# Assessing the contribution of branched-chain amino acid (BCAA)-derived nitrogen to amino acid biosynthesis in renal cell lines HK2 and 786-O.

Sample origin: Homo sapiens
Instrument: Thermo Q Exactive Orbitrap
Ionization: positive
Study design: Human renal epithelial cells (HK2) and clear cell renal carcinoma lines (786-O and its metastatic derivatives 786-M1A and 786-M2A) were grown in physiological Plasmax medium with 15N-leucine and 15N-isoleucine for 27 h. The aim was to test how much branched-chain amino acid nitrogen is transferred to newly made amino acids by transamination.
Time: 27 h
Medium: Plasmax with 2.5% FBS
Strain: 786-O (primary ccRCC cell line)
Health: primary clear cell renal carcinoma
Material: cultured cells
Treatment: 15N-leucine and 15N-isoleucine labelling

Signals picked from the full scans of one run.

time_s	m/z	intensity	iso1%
634	148.073	8.5e5	-
634	130.044	6.7e5	-
634	227.033	5.2e5	-
634	190.070	4.9e5	-
634	308.130	3.5e5	-
634	291.064	2.9e5	-
635	348.043	1.5e5	-
635	190.083	1.3e5	-
635	191.067	1.3e5	-
635	476.057	1.1e5	-
636	252.107	5.3e5	-
636	189.086	5.0e5	-
636	226.037	3.7e5	-
636	114.127	3.1e5	-
636	107.060	1.6e5	-
636	91.988	8.9e4	-
638	172.060	5.8e5	-
638	220.181	2.5e5	-
638	75.030	1.0e5	-
639	148.044	9.6e5	-
639	130.045	8.3e5	-
639	149.077	4.8e5	-
639	130.065	4.7e5	-
639	130.090	3.1e5	-
639	268.059	2.9e5	-
639	193.021	2.7e5	-
639	496.418	1.2e5	-
640	130.058	2.3e5	-
640	151.064	1.6e5	-
641	192.024	8.8e5	-
641	686.096	8.3e5	47
641	148.049	7.2e5	-
641	148.009	6.5e5	-
641	130.035	4.2e5	-
641	212.124	3.8e5	-
641	386.191	3.4e5	-
641	104.055	3.3e5	-
641	106.086	3.1e5	-
641	130.038	2.4e5	-
641	137.058	2.4e5	-
